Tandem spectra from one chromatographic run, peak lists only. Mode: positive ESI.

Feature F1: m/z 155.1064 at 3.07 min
strong (>40%): 109.1014
medium (10-40%): 137.0960 / 155.1065 / 119.0856 / 113.9638 / 127.1117 / 113.0600
weak (<10%): 101.0600 / 109.0651 / 111.0805 / 131.9738 / 107.0856 / 113.0961

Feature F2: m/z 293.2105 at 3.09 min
strong (>40%): 123.0806 / 125.0961 / 107.0858 / 149.0960 / 147.1168 / 151.1116 / 119.0857 / 275.2001 / 109.1015 / 133.1012 / 127.1116 / 101.0601 / 135.0805 / 109.0651
medium (10-40%): 165.1272 / 189.1272 / 105.0702 / 247.0842 / 155.1063 / 137.0961 / 159.1167 / 121.1013

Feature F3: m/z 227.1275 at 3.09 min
strong (>40%): 163.1115 / 227.1273 / 135.1167
medium (10-40%): 145.1010 / 181.1219 / 107.0858 / 121.1013 / 127.0753 / 109.1013 / 209.1170
weak (<10%): 119.0857 / 125.0961 / 151.1115 / 123.0806 / 133.1012 / 135.0809 / 209.1531 / 107.0493 / 121.0648 / 191.1069 / 167.0701 / 191.1434

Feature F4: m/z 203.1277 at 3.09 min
strong (>40%): 139.1116 / 121.1013
medium (10-40%): 203.1276 / 111.1171
weak (<10%): 149.0958 / 138.9860 / 107.0861 / 185.1167 / 145.1007 / 161.0961 / 131.0853 / 119.0857 / 185.1321 / 105.0704 / 147.1167 / 167.1059 / 133.1011 / 129.0704

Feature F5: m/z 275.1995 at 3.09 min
strong (>40%): 189.1269 / 275.1989 / 149.0959 / 147.1166 / 133.1009 / 135.0804 / 123.0805 / 119.0854 / 109.1018 / 257.1902 / 145.1013 / 105.0700
medium (10-40%): 107.0856 / 222.1563 / 229.0743 / 175.1114 / 171.1167 / 157.1010 / 159.1167 / 109.0649 / 135.1166 / 161.0960

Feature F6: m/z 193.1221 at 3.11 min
strong (>40%): 135.0804 / 133.1011 / 105.0338 / 161.0595 / 193.1219
medium (10-40%): 105.0701 / 133.0647 / 175.1117 / 107.0858 / 147.1167 / 151.1115 / 175.1478 / 119.0856
weak (<10%): 123.0805 / 169.9731 / 165.1273 / 135.1164 / 141.9785 / 109.0650 / 157.1009 / 109.1012 / 121.1013

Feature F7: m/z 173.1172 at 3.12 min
strong (>40%): 109.1013 / 155.1065 / 137.0960 / 113.0963 / 131.0854 / 119.0856
medium (10-40%): 145.1008 / 113.0596 / 158.1089 / 150.0142
weak (<10%): 122.0194 / 117.0701 / 127.1118 / 109.0651 / 132.0033 / 101.0598 / 137.0595 / 111.0809 / 105.0334 / 111.9376 / 117.8881

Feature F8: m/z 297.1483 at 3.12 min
strong (>40%): 133.0647 / 107.0494
medium (10-40%): 225.0907 / 137.0596
weak (<10%): 135.0438 / 279.1358 / 105.0701 / 109.0650 / 125.0961 / 191.1063 / 144.0931 / 159.0803 / 111.0805 / 127.1116 / 227.1060 / 121.0649 / 135.0802 / 237.0909 / 119.0492 / 177.0905 / 175.1117 / 145.1012

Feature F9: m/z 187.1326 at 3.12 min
strong (>40%): 123.1168
medium (10-40%): 133.1011 / 187.1321 / 145.0646
weak (<10%): 151.1115 / 111.0807 / 109.1013 / 141.1272 / 169.1216 / 105.0701 / 107.0858 / 159.0804 / 107.0494 / 133.0646 / 131.0856

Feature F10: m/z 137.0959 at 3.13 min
strong (>40%): 137.0960 / 109.1014
medium (10-40%): 119.0856 / 109.0650
weak (<10%): 107.0858 / 117.0700 / 122.0362 / 119.0493 / 122.0728

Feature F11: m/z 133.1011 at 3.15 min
strong (>40%): 133.1011 / 105.0702
weak (<10%): 103.0545 / 131.0855 / 115.0541

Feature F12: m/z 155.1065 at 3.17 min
strong (>40%): 109.1014
medium (10-40%): 137.0960 / 119.0856 / 155.1065 / 113.9638 / 127.1117 / 113.0598
weak (<10%): 101.0600 / 109.0650 / 107.0856 / 131.9740 / 111.0804 / 137.1322

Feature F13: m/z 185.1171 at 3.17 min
strong (>40%): 121.1012 / 139.1116
medium (10-40%): 107.0858 / 111.1171
weak (<10%): 131.0855 / 149.0959 / 101.0603 / 105.0703 / 167.1067 / 185.1159 / 119.0857 / 115.1117 / 123.0806 / 111.0807

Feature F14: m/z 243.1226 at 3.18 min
strong (>40%): 133.1011 / 161.0959
medium (10-40%): 151.1115 / 179.1064 / 189.0906 / 119.0856 / 109.0287 / 107.0857 / 105.0700 / 143.0854 / 121.0646 / 123.1169 / 109.1015 / 107.0493 / 171.0802 / 123.0806 / 139.0752 / 111.0806 / 109.0651
weak (<10%): 225.1121 / 197.1164 / 165.1273

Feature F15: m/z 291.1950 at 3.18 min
strong (>40%): 147.1166 / 291.1945 / 273.1847 / 135.0802 / 145.1010 / 109.0651 / 137.0957 / 119.0858 / 133.1012 / 107.0857 / 163.1116
medium (10-40%): 105.0702 / 149.0961 / 255.1752 / 215.1427 / 109.1014 / 123.0806 / 205.1224 / 121.1014 / 131.0855 / 125.0960 / 233.1535

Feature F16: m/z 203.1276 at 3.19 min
strong (>40%): 139.1117 / 121.1012 / 203.1274
medium (10-40%): 111.1170 / 185.1168
weak (<10%): 138.9860 / 149.0960 / 105.0697 / 175.1120 / 174.0910 / 107.0857 / 159.0804 / 157.1010 / 133.1010 / 147.1163 / 185.0970 / 195.9721 / 112.0770

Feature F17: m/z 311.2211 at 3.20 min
strong (>40%): 125.0961 / 107.0858 / 127.1117 / 193.1585 / 189.1271 / 175.1478 / 275.2002 / 123.0805 / 165.1271 / 155.1064 / 105.0701 / 147.1166 / 109.1014 / 133.1011 / 293.2105
medium (10-40%): 149.0960 / 119.0856 / 151.1115 / 127.0754 / 121.1013 / 137.0960 / 135.1166

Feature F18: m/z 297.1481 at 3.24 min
strong (>40%): 133.0647 / 107.0494
medium (10-40%): 225.0907 / 137.0596 / 135.0439 / 279.1373
weak (<10%): 144.0932 / 297.1449 / 227.1062 / 109.0650 / 105.0701 / 119.0492 / 129.0699 / 147.0802 / 117.0700 / 120.0570 / 131.0491 / 121.0649 / 131.0855 / 159.0803 / 253.1222 / 145.1010

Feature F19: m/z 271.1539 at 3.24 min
strong (>40%): 133.1011 / 151.1116 / 109.1014
medium (10-40%): 107.0858 / 271.1531 / 105.0701 / 123.1168 / 253.1426
weak (<10%): 225.0598 / 169.1221 / 235.1324 / 109.0648 / 253.0549 / 127.0752 / 123.0809 / 215.1280 / 113.0601 / 235.0438 / 207.1375 / 179.1064 / 165.0690 / 211.0747

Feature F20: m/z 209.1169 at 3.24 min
strong (>40%): 135.1167 / 163.1115 / 145.1011 / 107.0858
medium (10-40%): 121.0649 / 149.0596 / 121.1012 / 119.0856 / 133.1011 / 151.1117 / 209.1166 / 177.0545 / 107.0494 / 105.0702 / 123.0804 / 125.0598 / 117.0700 / 153.0908 / 106.0415 / 131.0855 / 109.1013 / 173.1322

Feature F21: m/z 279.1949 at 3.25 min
strong (>40%): 149.0232 / 109.0650
medium (10-40%): 127.1118 / 175.1116 / 155.1066 / 107.0857
weak (<10%): 125.0962 / 105.0702 / 107.0494 / 133.1012 / 261.1837 / 185.0956 / 163.1118 / 133.0649 / 193.1581 / 147.1163 / 145.1010 / 111.0809 / 175.1473 / 109.1012 / 193.1226 / 135.0807

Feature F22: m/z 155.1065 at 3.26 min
strong (>40%): 109.1014
medium (10-40%): 137.0960 / 119.0856 / 127.1118 / 155.1065 / 113.0599
weak (<10%): 101.0601 / 113.9638 / 109.0649 / 113.0960 / 107.0857 / 111.0809

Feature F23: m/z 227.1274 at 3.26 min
strong (>40%): 163.1115 / 227.1274 / 135.1168
medium (10-40%): 145.1011 / 107.0858 / 181.1220 / 121.1013 / 119.0857
weak (<10%): 109.1015 / 209.1167 / 125.0961 / 151.1116 / 133.1013 / 123.0807 / 125.0596 / 107.0494 / 209.1525 / 117.0699 / 135.0805 / 121.0650 / 173.1322 / 105.0703

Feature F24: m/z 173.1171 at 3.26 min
strong (>40%): 155.1065 / 109.1014 / 137.0960 / 119.0856
medium (10-40%): 113.0599 / 127.1118
weak (<10%): 101.0601 / 150.0143 / 131.0854 / 145.1010 / 122.0193 / 105.0338 / 117.0700 / 132.0033

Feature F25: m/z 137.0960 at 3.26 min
strong (>40%): 137.0960 / 109.1014
medium (10-40%): 119.0856 / 109.0650
weak (<10%): 107.0858 / 117.0701 / 122.0364 / 119.0494

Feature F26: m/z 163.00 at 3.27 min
strong (>40%): 139.9820
medium (10-40%): 116.9663
weak (<10%): 105.0338 / 145.1010 / 119.0492 / 145.0647 / 107.0858

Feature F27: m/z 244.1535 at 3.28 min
strong (>40%): 227.1274 / 163.1115
medium (10-40%): 135.1168 / 181.1220
weak (<10%): 145.1010 / 209.1165 / 107.0855 / 121.1013 / 119.0857

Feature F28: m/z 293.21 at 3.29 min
strong (>40%): 107.0858 / 127.1117 / 275.2002 / 123.0805 / 189.1272 / 149.0958 / 105.0702 / 125.0961 / 293.2102 / 175.1480 / 247.0849 / 151.1115 / 193.1586 / 165.1271 / 119.0856 / 147.1166 / 133.1011 / 155.1064
medium (10-40%): 109.1014 / 163.1114 / 137.0961 / 121.1012

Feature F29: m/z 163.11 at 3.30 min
strong (>40%): 139.9820
medium (10-40%): 116.9663
weak (<10%): 105.0337 / 119.0492 / 163.1116 / 145.0647

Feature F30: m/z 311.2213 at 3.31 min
strong (>40%): 193.1586 / 107.0858 / 127.1118 / 175.1479 / 125.0961 / 189.1272 / 155.1065 / 105.0702 / 123.0805 / 211.1689 / 109.1015
medium (10-40%): 275.2000 / 165.1273 / 133.1010 / 293.2103 / 149.0959 / 119.0857 / 147.1167 / 151.1114 / 135.1167 / 127.0754 / 257.1901

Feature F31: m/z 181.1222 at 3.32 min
strong (>40%): 181.1220 / 121.1013 / 135.1167 / 163.1114 / 139.9820 / 135.0804
medium (10-40%): 107.0856 / 145.1011 / 105.0338 / 121.0649 / 139.1115 / 123.0806 / 163.0752 / 171.0647 / 111.0807 / 123.0440 / 111.0442 / 109.0650 / 139.0751 / 125.0599 / 119.0857 / 111.9685

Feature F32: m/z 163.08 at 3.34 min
strong (>40%): 105.0338 / 139.9820
weak (<10%): 116.9663

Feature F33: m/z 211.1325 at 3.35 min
strong (>40%): 149.0596 / 133.1011 / 125.0962 / 105.0338 / 113.0598 / 193.1221 / 175.1116 / 107.0858 / 147.1167 / 105.0701
medium (10-40%): 101.0601 / 157.1010 / 119.0856 / 175.1478 / 135.1167 / 153.0908 / 151.1115 / 211.1324 / 127.1119 / 165.1274 / 121.1011 / 109.0650

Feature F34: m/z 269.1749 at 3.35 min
strong (>40%): 107.0858 / 131.0854 / 149.0959 / 233.1535 / 159.1167 / 211.0750 / 149.1326 / 173.1324 / 121.1013 / 133.1009 / 165.1276 / 251.1630
medium (10-40%): 125.0961 / 123.0806 / 269.1740 / 105.0703 / 119.0860 / 111.0808 / 109.1013 / 135.1165 / 215.1428 / 147.1168

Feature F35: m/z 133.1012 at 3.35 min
strong (>40%): 105.0702 / 133.1011
weak (<10%): 131.0854

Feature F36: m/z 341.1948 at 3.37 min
strong (>40%): 127.1119 / 155.1065 / 135.0805 / 153.0908 / 125.0961 / 341.1931 / 109.0648
medium (10-40%): 287.1642 / 111.0806 / 123.0809 / 259.1694 / 107.0858 / 277.1802 / 305.1741 / 221.1535 / 151.0751 / 119.0855 / 137.0593 / 141.0911 / 121.1012 / 137.0960 / 195.1015

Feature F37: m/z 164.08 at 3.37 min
strong (>40%): 106.0371 / 164.0786 / 105.0338
medium (10-40%): 140.9820
weak (<10%): 139.9820 / 117.9663 / 116.9663

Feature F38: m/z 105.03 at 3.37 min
strong (>40%): 105.0338
weak (<10%): 103.0547

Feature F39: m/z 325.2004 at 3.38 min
strong (>40%): 325.1982 / 289.1791 / 123.0805 / 307.1887
medium (10-40%): 109.0650 / 149.0961 / 125.0961 / 107.0856 / 137.0959 / 271.1685 / 135.0804 / 165.0905 / 109.1013 / 163.1112 / 153.0908 / 133.1011 / 121.0647 / 119.0858 / 141.0915 / 161.0957 / 145.1012 / 139.0753

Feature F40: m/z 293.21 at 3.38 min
strong (>40%): 127.1118 / 107.0858 / 125.0962 / 123.0806 / 189.1271 / 175.1481 / 193.1586 / 149.0959 / 105.0702 / 275.2002 / 251.1062 / 155.1064 / 151.1116
medium (10-40%): 119.0857 / 133.1011 / 147.1167 / 293.2099 / 135.1168 / 165.1270 / 257.1899 / 109.1013 / 163.1116

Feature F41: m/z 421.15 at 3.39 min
strong (>40%): 421.1459
weak (<10%): 125.0963 / 333.0931 / 107.0856 / 403.2490 / 119.0855 / 403.2068 / 135.0804 / 123.0807 / 363.1756 / 155.1062 / 109.0653 / 125.0597 / 305.0985 / 305.1330 / 149.0959 / 377.2295

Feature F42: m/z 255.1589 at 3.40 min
strong (>40%): 135.1167 / 107.0859
medium (10-40%): 169.0857 / 121.1012 / 255.1561 / 109.1015 / 145.1011 / 125.0964 / 209.1534 / 109.0649 / 133.1014 / 163.1113 / 219.1374 / 111.0806 / 119.0857 / 151.1116 / 181.1222 / 237.1479 / 141.0910 / 191.1424 / 123.0805 / 153.0907

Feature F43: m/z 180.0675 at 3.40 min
strong (>40%): 105.0338
medium (10-40%): 133.0173 / 151.0277 / 115.0071
weak (<10%): 174.9844 / 175.0274 / 106.0371 / 162.0997

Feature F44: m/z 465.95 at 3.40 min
strong (>40%): 133.0859
medium (10-40%): 177.1122 / 102.0680 / 245.1374 / 137.0630 / 151.0745 / 189.1124 / 124.0808
weak (<10%): 283.1749 / 221.1383 / 131.0702 / 123.0807 / 174.0722 / 393.2066 / 165.0913 / 196.0854 / 437.2352 / 107.0857 / 413.2109 / 137.0970 / 227.1270 / 131.0862

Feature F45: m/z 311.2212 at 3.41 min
strong (>40%): 125.0962 / 193.1584 / 107.0858 / 175.1479 / 127.1117
medium (10-40%): 155.1064 / 189.1273 / 105.0701 / 109.1015 / 123.0805 / 133.1013 / 275.1997 / 165.1273 / 119.0858 / 151.1116 / 149.0959 / 211.1685 / 293.2108 / 127.0754 / 147.1165 / 135.1168 / 121.1014

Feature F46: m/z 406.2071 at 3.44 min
strong (>40%): 149.0960 / 131.0855
medium (10-40%): 107.0859 / 209.1167
weak (<10%): 167.1064 / 105.0704 / 121.1015 / 269.1381 / 109.0650 / 125.0958

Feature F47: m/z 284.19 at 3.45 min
strong (>40%): 163.0753 / 105.0337
medium (10-40%): 249.1489 / 106.0373 / 244.0630
weak (<10%): 192.9643 / 248.1725 / 220.9925 / 183.1014 / 266.1823 / 125.0964 / 149.0593 / 197.0128 / 187.1637 / 105.0705 / 123.0802 / 107.0864 / 211.0759

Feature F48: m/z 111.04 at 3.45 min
strong (>40%): 111.0806 / 111.0444

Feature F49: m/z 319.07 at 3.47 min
strong (>40%): 261.0233
medium (10-40%): 220.9921 / 243.0127 / 105.0337
weak (<10%): 202.9807 / 301.0540 / 319.0653

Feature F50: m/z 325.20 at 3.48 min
strong (>40%): 325.1974 / 289.1793 / 121.0648 / 137.0959 / 107.0857
medium (10-40%): 271.1693 / 123.0806 / 163.1115 / 307.1901 / 149.0962 / 109.0652 / 139.0752 / 145.1010 / 125.0960 / 191.1058 / 261.1849 / 135.0808 / 151.0752 / 131.0853 / 165.0911 / 163.0757 / 141.0912

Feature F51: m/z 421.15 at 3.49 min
strong (>40%): 421.1454
weak (<10%): 305.0980 / 157.0836 / 125.0959 / 149.0958 / 109.1011 / 333.0943 / 109.0650 / 107.0857 / 141.0904 / 403.2074 / 229.0682 / 305.1313 / 123.0804 / 163.1111 / 119.0853 / 133.1014 / 293.2114

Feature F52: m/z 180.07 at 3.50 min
strong (>40%): 105.0338
medium (10-40%): 133.0172
weak (<10%): 115.0069 / 151.0276 / 173.0483 / 106.0372 / 112.9908

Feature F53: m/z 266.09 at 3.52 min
strong (>40%): 105.0338 / 253.0153
medium (10-40%): 235.0049 / 163.0749 / 150.9840 / 130.9790 / 212.9845 / 182.9735
weak (<10%): 209.0256 / 148.9892 / 200.9845 / 194.9739 / 191.0156 / 207.0311 / 127.1122 / 250.9985 / 254.0198

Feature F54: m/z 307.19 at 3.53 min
strong (>40%): 307.1871
medium (10-40%): 289.1791 / 163.1115 / 271.1683 / 139.0750
weak (<10%): 135.0804 / 137.0959 / 107.0857 / 119.0857 / 123.0806 / 145.1009 / 163.0749 / 149.0959 / 221.0655 / 243.1735 / 133.1014 / 205.1211 / 191.1064 / 165.0906 / 109.0648 / 121.0648 / 121.1013

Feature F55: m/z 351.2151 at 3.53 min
strong (>40%): 351.2138
medium (10-40%): 111.0807 / 107.0858 / 147.1169
weak (<10%): 101.0600 / 119.0856 / 277.2157 / 133.1010 / 151.1115 / 149.0960 / 333.2052 / 109.1013 / 125.0961 / 121.1012 / 209.1167 / 105.0702 / 161.1323 / 259.2053 / 171.1165 / 135.1165 / 137.0960 / 183.1016

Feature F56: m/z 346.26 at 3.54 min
strong (>40%): 275.2000 / 173.1172 / 107.0858 / 155.1064 / 149.0959 / 133.1012 / 195.1378 / 109.1014 / 149.1324
medium (10-40%): 125.0962 / 159.1166 / 121.1012 / 123.0805 / 119.0856 / 131.0854 / 147.1168 / 260.0274 / 135.1164 / 145.1010 / 105.0701 / 177.1272 / 135.0809

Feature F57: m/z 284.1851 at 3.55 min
strong (>40%): 163.0751
medium (10-40%): 105.0337 / 244.0632 / 106.0373
weak (<10%): 261.0231 / 197.0123 / 220.9919 / 243.0135 / 243.0596 / 266.1805 / 215.0237 / 226.0536 / 123.0802 / 204.0329 / 173.8434

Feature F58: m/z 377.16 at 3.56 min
strong (>40%): 258.1008 / 105.0337 / 295.0847 / 197.0826
medium (10-40%): 197.0119 / 191.0585 / 125.0961 / 217.1428
weak (<10%): 313.0953 / 215.0220 / 277.0736 / 249.1002 / 163.0751 / 289.1321 / 179.0012 / 206.0883 / 157.0514 / 209.0657 / 107.0858 / 177.0670 / 145.0701 / 143.1060

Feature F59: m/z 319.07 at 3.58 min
strong (>40%): 261.0233
medium (10-40%): 220.9921 / 275.0389 / 243.0127 / 105.0337 / 301.0544
weak (<10%): 202.9809

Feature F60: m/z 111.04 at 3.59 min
strong (>40%): 101.7796

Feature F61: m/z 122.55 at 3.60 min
strong (>40%): 105.0338
medium (10-40%): 116.9663
weak (<10%): 117.9661

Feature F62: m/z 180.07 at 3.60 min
strong (>40%): 105.0337
medium (10-40%): 173.0484 / 133.0171
weak (<10%): 115.0067 / 151.0276 / 112.9911 / 131.0015 / 106.0371 / 157.0514

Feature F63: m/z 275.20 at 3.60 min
strong (>40%): 275.2000 / 133.1011
medium (10-40%): 147.1166 / 119.0856 / 105.0701 / 145.1009 / 159.1166 / 107.0858 / 131.0854 / 257.1895 / 121.1011 / 239.1787 / 161.1322
weak (<10%): 149.0959 / 163.1115 / 109.1014 / 173.1323 / 135.1166 / 117.0700 / 229.1947 / 252.0712 / 197.1324

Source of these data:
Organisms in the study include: Homo sapiens, Felis catus
Acquired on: qExactive
Sample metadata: method: C18 reversed phase, positive mode, QExactive, data-dependent MS/MS; extract: 70% methanol swab extract
Dataset: Fermentation Festival Samples GNPS
Accession: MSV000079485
